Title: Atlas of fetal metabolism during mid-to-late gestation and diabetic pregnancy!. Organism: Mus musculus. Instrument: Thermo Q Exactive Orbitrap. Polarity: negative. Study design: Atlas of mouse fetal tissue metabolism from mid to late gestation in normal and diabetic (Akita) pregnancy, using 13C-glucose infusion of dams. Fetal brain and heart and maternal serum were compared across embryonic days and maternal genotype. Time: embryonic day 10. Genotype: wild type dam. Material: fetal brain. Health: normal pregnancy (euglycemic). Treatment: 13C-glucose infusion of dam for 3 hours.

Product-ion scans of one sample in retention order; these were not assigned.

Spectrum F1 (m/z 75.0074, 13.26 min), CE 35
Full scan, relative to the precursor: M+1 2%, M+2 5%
• 55.5720 [3]
• 56.4331 [2]
• 62.9684 [2]
• 72.9917 [8]
• 75.0073 [100]

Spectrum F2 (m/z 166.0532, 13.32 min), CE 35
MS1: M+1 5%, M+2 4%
• 60.9917 [2]
• 68.9944 [12]
• 79.9559 [37]
• 80.9638 [3]
• 122.0314 [1]
• 122.9661 [5]
• 140.9765 [3]
• 166.0531 [100]

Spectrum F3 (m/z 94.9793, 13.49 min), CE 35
• 76.9686 [100]
• 94.9791 [69]

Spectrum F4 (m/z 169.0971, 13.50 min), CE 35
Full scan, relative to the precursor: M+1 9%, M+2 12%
• 109.0152 [6]
• 125.0959 [15]
• 142.1232 [7]
• 169.0970 [100]

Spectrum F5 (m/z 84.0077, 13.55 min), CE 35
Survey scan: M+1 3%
• 56.5216 [100]
• 67.9511 [96]

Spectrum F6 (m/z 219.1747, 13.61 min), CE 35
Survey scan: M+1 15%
• 78.9576 [1]
• 219.1747 [100]

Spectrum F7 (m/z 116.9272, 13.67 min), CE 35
• 59.0123 [1]
• 60.9917 [9]
• 72.9683 [4]
• 73.0281 [6]
• 74.9925 [3]
• 90.9701 [1]
• 99.9244 [17]
• 116.9272 [100]

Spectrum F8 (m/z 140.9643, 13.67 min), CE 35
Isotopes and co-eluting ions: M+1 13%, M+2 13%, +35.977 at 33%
• 74.9924 [100]
• 75.9930 [7]
• 140.9642 [2]

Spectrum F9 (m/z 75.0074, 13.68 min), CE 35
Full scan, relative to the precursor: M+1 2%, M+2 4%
• 68.5592 [3]
• 72.9917 [6]
• 73.0281 [4]
• 75.0074 [100]

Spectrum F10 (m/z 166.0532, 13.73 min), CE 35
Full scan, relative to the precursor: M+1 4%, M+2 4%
• 60.9918 [2]
• 68.9943 [12]
• 79.9559 [33]
• 80.9637 [3]
• 122.0313 [1]
• 122.9662 [6]
• 140.9765 [3]
• 166.0531 [100]

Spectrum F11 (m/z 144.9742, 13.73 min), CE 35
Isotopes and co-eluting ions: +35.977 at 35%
• 56.9944 [100]
• 60.9917 [11]
• 83.0488 [11]
• 99.0415 [6]
• 100.9841 [21]
• 101.0594 [21]
• 101.1393 [6]

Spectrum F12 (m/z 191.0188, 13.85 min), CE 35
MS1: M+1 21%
• 57.0335 [6]
• 77.0465 [5]
• 85.0282 [28]
• 87.0073 [70]
• 111.0074 [100]
• 112.0111 [8]
• 129.0181 [5]
• 164.1905 [5]
• 164.9389 [20]

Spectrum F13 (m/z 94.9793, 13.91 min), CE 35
• 76.9686 [100]
• 94.9792 [70]

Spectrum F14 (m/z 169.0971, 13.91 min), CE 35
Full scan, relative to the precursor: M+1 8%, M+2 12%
• 66.0651 [7]
• 71.0121 [14]
• 78.9577 [15]
• 125.0959 [16]
• 142.1231 [14]
• 169.0971 [100]

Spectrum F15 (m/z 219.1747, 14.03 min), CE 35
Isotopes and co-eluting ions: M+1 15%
• 78.9576 [2]
• 219.1747 [100]

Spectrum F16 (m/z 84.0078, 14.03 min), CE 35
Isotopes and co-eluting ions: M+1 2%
• 53.4161 [65]
• 53.9906 [74]
• 61.8633 [89]
• 66.4213 [100]
• 72.3969 [77]
• 73.0138 [82]
• 75.3782 [77]

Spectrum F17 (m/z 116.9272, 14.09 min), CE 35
• 57.9117 [1]
• 59.0125 [1]
• 60.9918 [13]
• 72.9684 [6]
• 73.0281 [6]
• 74.9923 [3]
• 90.9699 [1]
• 99.9244 [19]
• 100.9246 [1]
• 116.9272 [100]

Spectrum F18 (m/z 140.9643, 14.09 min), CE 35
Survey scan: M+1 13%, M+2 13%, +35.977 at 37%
• 74.9924 [100]
• 75.9931 [7]
• 140.9646 [3]

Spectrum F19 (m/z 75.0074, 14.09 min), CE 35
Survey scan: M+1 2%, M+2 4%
• 51.8083 [2]
• 51.9179 [2]
• 55.9984 [2]
• 65.2154 [3]
• 66.3179 [2]
• 72.9916 [8]
• 73.0281 [3]
• 75.0073 [100]

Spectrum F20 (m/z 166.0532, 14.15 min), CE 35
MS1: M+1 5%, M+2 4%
• 60.9917 [2]
• 68.9943 [15]
• 79.9559 [36]
• 80.9637 [3]
• 122.0315 [1]
• 122.9663 [5]
• 140.9768 [2]
• 166.0530 [100]

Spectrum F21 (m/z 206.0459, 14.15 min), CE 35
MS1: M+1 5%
• 56.9944 [6]
• 74.9924 [22]
• 78.9577 [4]
• 79.9559 [7]
• 140.9644 [9]
• 147.9679 [3]
• 158.9753 [6]
• 166.0531 [100]
• 188.9385 [7]

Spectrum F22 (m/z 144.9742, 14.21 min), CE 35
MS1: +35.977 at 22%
• 56.9944 [100]
• 60.9918 [9]
• 78.9577 [6]
• 83.0488 [6]
• 92.9566 [5]
• 100.9843 [19]
• 101.0592 [17]

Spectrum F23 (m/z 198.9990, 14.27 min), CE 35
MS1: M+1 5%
• 58.9925 [22]
• 68.9944 [26]
• 78.9578 [3]
• 128.9955 [100]
• 130.9917 [2]
• 132.9835 [3]
• 146.9862 [13]
• 154.9584 [8]
• 172.9764 [4]
• 176.9417 [5]

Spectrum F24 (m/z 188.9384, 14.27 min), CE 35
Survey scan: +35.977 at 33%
• 56.9944 [51]
• 59.9838 [8]
• 74.9923 [7]
• 114.9635 [11]
• 135.0432 [4]
• 148.9606 [34]
• 162.9592 [5]
• 188.9384 [100]

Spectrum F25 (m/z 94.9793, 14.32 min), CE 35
• 76.9686 [100]
• 94.9792 [68]

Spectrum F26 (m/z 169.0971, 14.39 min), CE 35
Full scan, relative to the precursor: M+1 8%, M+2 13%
• 71.0124 [7]
• 78.9576 [10]
• 125.0961 [8]
• 137.9547 [7]
• 138.1192 [6]
• 142.1232 [6]
• 169.0972 [100]

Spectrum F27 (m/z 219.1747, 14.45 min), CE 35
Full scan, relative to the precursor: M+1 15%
• 78.9578 [1]
• 219.1747 [100]

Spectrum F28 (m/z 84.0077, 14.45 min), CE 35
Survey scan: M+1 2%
• 61.5387 [75]
• 69.9189 [79]
• 75.9735 [100]
• 78.8498 [80]

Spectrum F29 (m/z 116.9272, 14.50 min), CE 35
• 59.0124 [1]
• 60.9917 [15]
• 72.9683 [6]
• 73.0280 [7]
• 74.9923 [3]
• 90.9703 [1]
• 99.0072 [1]
• 99.9244 [18]
• 116.9272 [100]

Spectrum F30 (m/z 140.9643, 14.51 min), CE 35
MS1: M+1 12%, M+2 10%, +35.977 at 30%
• 74.9924 [100]
• 75.9931 [7]
• 117.0395 [2]
• 140.9642 [2]

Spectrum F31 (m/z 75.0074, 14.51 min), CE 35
• 52.0413 [3]
• 67.0728 [3]
• 73.0281 [5]
• 75.0073 [100]

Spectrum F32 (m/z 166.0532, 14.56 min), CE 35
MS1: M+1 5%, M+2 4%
• 60.9917 [2]
• 68.9944 [12]
• 79.9559 [35]
• 80.9638 [4]
• 122.0315 [1]
• 122.9661 [6]
• 140.9767 [3]
• 166.0531 [100]

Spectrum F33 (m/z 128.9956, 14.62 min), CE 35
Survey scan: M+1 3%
• 58.9096 [2]
• 58.9925 [73]
• 68.9943 [75]
• 85.0282 [11]
• 128.9956 [100]

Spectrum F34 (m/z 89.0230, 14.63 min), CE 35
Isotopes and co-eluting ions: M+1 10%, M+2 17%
• 71.0126 [3]
• 73.0102 [4]
• 81.8896 [2]
• 84.8959 [3]
• 89.0230 [100]

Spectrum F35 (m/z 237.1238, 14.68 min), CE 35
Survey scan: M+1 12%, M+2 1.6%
• 59.0123 [3]
• 61.9871 [4]
• 78.9576 [6]
• 97.0415 [2]
• 101.9341 [3]
• 166.0528 [14]
• 193.1334 [15]
• 200.8991 [4]
• 208.1150 [3]
• 229.8875 [3]
• 237.1239 [100]

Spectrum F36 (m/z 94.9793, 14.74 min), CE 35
• 76.9686 [100]
• 94.9792 [73]

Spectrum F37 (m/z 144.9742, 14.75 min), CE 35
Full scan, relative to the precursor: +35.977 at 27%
• 56.9944 [100]
• 59.0035 [5]
• 59.9774 [5]
• 60.9917 [18]
• 64.0477 [5]
• 72.9829 [5]
• 83.0487 [14]
• 100.9842 [17]
• 101.0592 [21]

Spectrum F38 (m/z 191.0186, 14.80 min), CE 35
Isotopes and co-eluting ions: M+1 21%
• 85.0279 [29]
• 87.0073 [86]
• 88.0107 [10]
• 90.9694 [13]
• 111.0075 [100]
• 137.1563 [11]
• 150.9581 [11]
• 164.9382 [39]

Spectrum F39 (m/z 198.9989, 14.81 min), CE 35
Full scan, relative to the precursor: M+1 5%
• 58.9925 [21]
• 68.9943 [24]
• 78.9576 [7]
• 128.9955 [100]
• 132.9830 [3]
• 146.9862 [13]
• 154.9588 [8]
• 172.9758 [4]
• 176.9411 [4]
• 180.9562 [2]

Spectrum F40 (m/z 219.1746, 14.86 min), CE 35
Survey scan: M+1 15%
• 78.9576 [1]
• 219.1747 [100]

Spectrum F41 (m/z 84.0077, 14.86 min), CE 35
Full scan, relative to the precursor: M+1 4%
• 50.9821 [74]
• 53.0422 [71]
• 57.9481 [78]
• 61.0209 [83]
• 64.0806 [81]
• 66.0107 [100]
• 66.8891 [72]
• 70.8970 [91]
• 72.8746 [90]
• 80.0647 [88]

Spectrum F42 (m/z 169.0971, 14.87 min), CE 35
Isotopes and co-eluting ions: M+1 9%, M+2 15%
• 125.0958 [17]
• 142.1218 [8]
• 169.0970 [100]

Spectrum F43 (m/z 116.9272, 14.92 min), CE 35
• 59.0125 [1]
• 60.9917 [18]
• 72.9684 [5]
• 73.0280 [7]
• 74.9924 [3]
• 76.9903 [1]
• 87.0829 [1]
• 90.9702 [1]
• 99.9243 [16]
• 100.9245 [1]
• 116.9271 [100]

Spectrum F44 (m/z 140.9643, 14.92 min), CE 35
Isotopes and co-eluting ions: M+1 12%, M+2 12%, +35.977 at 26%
• 74.9924 [100]
• 75.9932 [6]
• 117.0397 [2]
• 140.9640 [3]

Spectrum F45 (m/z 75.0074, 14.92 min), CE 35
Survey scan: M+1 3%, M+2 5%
• 52.6596 [2]
• 53.8933 [2]
• 72.9918 [4]
• 73.0280 [3]
• 75.0074 [100]

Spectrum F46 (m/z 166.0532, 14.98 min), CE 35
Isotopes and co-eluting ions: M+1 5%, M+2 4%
• 56.9944 [1]
• 60.9917 [2]
• 68.9943 [12]
• 79.9559 [36]
• 80.9638 [3]
• 122.0314 [1]
• 122.9662 [6]
• 140.9765 [3]
• 166.0530 [100]

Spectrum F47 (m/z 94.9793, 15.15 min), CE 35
• 76.9686 [100]
• 94.9792 [67]

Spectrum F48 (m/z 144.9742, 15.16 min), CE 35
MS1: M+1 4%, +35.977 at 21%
• 56.9944 [100]
• 59.9529 [5]
• 60.9916 [16]
• 83.0487 [12]
• 99.0412 [6]
• 100.9842 [17]
• 101.0595 [21]

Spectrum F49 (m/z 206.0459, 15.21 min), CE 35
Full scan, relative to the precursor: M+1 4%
• 56.9945 [6]
• 74.9923 [23]
• 79.9558 [6]
• 114.9638 [3]
• 140.9641 [7]
• 158.9739 [5]
• 162.9595 [3]
• 166.0531 [100]
• 188.9376 [7]

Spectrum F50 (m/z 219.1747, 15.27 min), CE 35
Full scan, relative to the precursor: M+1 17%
• 78.9574 [1]
• 219.1746 [100]

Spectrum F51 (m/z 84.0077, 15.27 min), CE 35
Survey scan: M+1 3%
• 51.4205 [91]
• 51.9047 [88]
• 62.4185 [100]

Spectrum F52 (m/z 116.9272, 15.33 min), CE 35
• 57.0332 [1]
• 59.0123 [1]
• 60.9917 [20]
• 72.9683 [9]
• 73.0280 [10]
• 74.9923 [5]
• 76.9896 [1]
• 90.9693 [1]
• 99.9244 [17]
• 116.9271 [100]

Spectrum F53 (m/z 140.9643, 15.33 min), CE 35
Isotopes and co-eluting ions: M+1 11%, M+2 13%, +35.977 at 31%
• 56.9945 [4]
• 74.9923 [100]
• 75.9930 [7]
• 140.9641 [4]

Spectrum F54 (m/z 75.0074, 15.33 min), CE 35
• 52.7253 [2]
• 56.4622 [2]
• 66.3220 [3]
• 70.1290 [2]
• 72.9916 [3]
• 75.0073 [100]

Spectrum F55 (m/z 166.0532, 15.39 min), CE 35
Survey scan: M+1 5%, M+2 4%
• 56.9944 [1]
• 60.9917 [3]
• 68.9944 [14]
• 79.9559 [35]
• 79.9771 [1]
• 80.9637 [3]
• 122.0317 [1]
• 122.9662 [10]
• 140.9768 [4]
• 166.0531 [100]

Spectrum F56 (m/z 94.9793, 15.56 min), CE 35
• 76.9686 [100]
• 94.9792 [67]

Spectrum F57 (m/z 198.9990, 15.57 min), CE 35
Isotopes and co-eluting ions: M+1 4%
• 58.9925 [24]
• 68.9944 [24]
• 74.9922 [2]
• 78.9574 [3]
• 128.9955 [100]
• 132.9828 [3]
• 146.9863 [15]
• 154.9588 [9]
• 172.9758 [3]
• 176.9405 [3]

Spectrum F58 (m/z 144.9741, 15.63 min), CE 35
• 56.9944 [100]
• 60.9917 [15]
• 83.0489 [9]
• 99.0411 [5]
• 100.9841 [20]
• 101.0594 [7]
• 116.8424 [4]

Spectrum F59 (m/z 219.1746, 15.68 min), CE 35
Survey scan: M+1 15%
• 219.0925 [1]
• 219.1395 [2]
• 219.1747 [100]
• 219.2207 [1]
• 219.2688 [1]

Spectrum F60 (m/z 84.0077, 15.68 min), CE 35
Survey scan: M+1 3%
• 64.5102 [84]
• 76.2008 [100]
• 78.3495 [81]

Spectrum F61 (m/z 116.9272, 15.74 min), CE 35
• 56.0528 [1]
• 59.0123 [1]
• 60.9917 [27]
• 72.9684 [10]
• 73.0282 [10]
• 74.9923 [4]
• 99.9244 [17]
• 116.9272 [100]

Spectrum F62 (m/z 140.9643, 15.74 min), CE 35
• 56.9944 [3]
• 74.9924 [100]
• 75.9931 [7]
• 140.9641 [3]

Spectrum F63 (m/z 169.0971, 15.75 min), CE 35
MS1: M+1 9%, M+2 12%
• 61.0827 [6]
• 71.0089 [7]
• 95.9235 [7]
• 125.0960 [19]
• 126.0091 [7]
• 169.0973 [100]

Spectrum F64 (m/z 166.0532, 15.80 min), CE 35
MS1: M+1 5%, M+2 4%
• 56.9944 [2]
• 60.9917 [6]
• 68.9944 [16]
• 79.9559 [34]
• 79.9769 [1]
• 80.9639 [3]
• 122.0322 [1]
• 122.9663 [18]
• 140.9767 [8]
• 166.0532 [100]

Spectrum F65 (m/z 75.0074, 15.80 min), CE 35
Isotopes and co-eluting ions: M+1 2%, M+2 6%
• 50.7307 [2]
• 55.3827 [2]
• 64.3432 [2]
• 72.9093 [2]
• 72.9916 [6]
• 75.0074 [100]

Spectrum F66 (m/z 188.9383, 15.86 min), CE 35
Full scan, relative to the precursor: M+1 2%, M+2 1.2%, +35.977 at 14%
• 56.9944 [69]
• 59.9839 [12]
• 74.9925 [2]
• 82.9738 [2]
• 99.0413 [4]
• 114.9637 [14]
• 148.9605 [5]
• 162.9586 [4]
• 188.9383 [100]

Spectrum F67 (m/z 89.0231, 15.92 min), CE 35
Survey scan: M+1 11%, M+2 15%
• 59.0125 [3]
• 64.0747 [3]
• 73.0100 [4]
• 89.0230 [100]

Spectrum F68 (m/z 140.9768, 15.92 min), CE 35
• 56.9944 [4]
• 60.9917 [3]
• 74.9924 [100]
• 75.9932 [5]
• 122.9664 [2]

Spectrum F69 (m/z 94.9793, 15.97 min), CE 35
• 76.9686 [100]
• 94.9792 [74]

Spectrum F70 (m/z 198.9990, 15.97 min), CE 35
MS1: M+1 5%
• 58.9925 [22]
• 68.9943 [29]
• 78.9579 [3]
• 128.9955 [100]
• 146.9861 [13]
• 154.9591 [4]
• 176.9416 [5]

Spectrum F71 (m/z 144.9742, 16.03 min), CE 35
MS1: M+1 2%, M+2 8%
• 56.9944 [100]
• 60.9917 [13]
• 83.0489 [4]
• 99.0415 [4]
• 100.9841 [17]
• 101.0596 [6]

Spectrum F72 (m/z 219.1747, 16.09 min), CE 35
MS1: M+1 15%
• 219.0915 [1]
• 219.1747 [100]
• 219.2105 [1]
• 219.2485 [1]
• 219.2716 [1]

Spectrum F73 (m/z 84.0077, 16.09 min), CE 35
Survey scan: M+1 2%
• 50.1297 [87]
• 54.5906 [86]
• 59.8532 [86]
• 61.2569 [100]
• 64.7184 [82]

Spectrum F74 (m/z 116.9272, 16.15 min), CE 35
• 54.9258 [2]
• 59.0125 [2]
• 60.9917 [48]
• 71.0487 [2]
• 72.9683 [19]
• 73.0280 [14]
• 74.9923 [5]
• 99.9243 [16]
• 116.9272 [100]

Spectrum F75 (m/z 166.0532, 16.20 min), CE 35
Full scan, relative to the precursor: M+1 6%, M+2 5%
• 56.9944 [5]
• 59.9839 [2]
• 60.9917 [18]
• 68.9944 [20]
• 79.9559 [35]
• 80.9637 [3]
• 96.9870 [2]
• 122.0314 [2]
• 122.9662 [62]
• 140.9767 [30]
• 166.0531 [100]

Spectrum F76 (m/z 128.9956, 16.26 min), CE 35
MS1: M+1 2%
• 54.9070 [3]
• 58.9925 [73]
• 59.0125 [3]
• 68.9943 [59]
• 85.0280 [7]
• 128.9955 [100]

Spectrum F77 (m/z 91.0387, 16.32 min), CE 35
• 58.0048 [7]
• 59.0125 [23]
• 71.0124 [8]
• 72.9918 [7]
• 74.9893 [100]
• 75.9608 [17]

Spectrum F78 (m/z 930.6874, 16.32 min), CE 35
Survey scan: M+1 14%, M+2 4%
• 71.8919 [28]
• 100.9843 [28]
• 138.9568 [32]
• 163.1315 [28]
• 479.2343 [48]
• 612.7974 [50]
• 613.7974 [37]
• 659.4825 [37]
• 718.7611 [100]
• 824.7143 [54]

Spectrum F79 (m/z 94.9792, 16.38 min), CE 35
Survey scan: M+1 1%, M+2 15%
• 76.9686 [100]
• 94.9792 [66]

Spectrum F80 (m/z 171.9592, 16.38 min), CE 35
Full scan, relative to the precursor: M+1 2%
• 51.0330 [7]
• 65.9947 [60]
• 149.8598 [10]
• 154.9462 [100]
• 154.9588 [47]

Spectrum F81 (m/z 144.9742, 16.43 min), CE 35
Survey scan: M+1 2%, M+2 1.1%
• 56.9944 [100]
• 60.9917 [14]
• 99.0414 [2]
• 100.9842 [17]

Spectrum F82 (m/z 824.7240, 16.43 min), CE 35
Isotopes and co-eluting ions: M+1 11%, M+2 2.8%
• 59.0901 [15]
• 70.1016 [16]
• 188.9376 [40]
• 229.0981 [18]
• 400.8689 [23]
• 506.8322 [40]
• 612.7960 [100]

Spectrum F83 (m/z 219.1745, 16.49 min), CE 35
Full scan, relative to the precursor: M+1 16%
• 219.0764 [1]
• 219.1010 [1]
• 219.1394 [1]
• 219.1748 [100]
• 219.2202 [1]
• 219.2589 [1]

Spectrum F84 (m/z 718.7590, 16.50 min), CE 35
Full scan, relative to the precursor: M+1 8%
• 73.0457 [15]
• 125.9177 [17]
• 188.9382 [100]
• 197.1674 [18]
• 206.9486 [46]
• 267.8867 [17]
• 400.8693 [82]
• 473.0260 [22]
• 506.8336 [50]
• 612.7906 [39]

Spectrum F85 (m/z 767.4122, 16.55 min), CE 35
• 188.9386 [78]
• 207.9188 [65]
• 278.8880 [74]
• 523.2086 [91]
• 567.7496 [76]
• 610.5732 [100]

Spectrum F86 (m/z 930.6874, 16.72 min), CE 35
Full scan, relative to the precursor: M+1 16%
• 159.1908 [23]
• 226.8235 [22]
• 248.2948 [24]
• 400.8658 [27]
• 549.6492 [28]
• 596.8771 [25]
• 612.7941 [31]
• 696.8896 [29]
• 718.7590 [100]
• 820.9249 [27]

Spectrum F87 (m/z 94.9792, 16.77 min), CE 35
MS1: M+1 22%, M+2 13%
• 76.9686 [100]
• 94.9792 [74]

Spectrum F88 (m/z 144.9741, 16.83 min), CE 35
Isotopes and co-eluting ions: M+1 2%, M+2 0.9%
• 56.9944 [100]
• 60.9917 [14]
• 100.9842 [17]

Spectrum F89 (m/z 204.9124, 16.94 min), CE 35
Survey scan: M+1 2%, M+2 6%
• 56.9944 [76]
• 59.9839 [14]
• 72.9683 [9]
• 114.9636 [21]
• 130.9372 [3]
• 204.9124 [100]

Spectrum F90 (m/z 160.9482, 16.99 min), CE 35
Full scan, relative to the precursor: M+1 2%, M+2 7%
• 60.9917 [100]
• 72.9683 [65]
• 116.9582 [13]

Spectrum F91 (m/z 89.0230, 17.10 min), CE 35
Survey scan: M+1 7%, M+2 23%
• 50.4659 [5]
• 54.7109 [5]
• 58.5691 [5]
• 59.0125 [12]
• 69.6887 [6]
• 74.4257 [6]
• 74.9893 [100]
• 75.9607 [8]
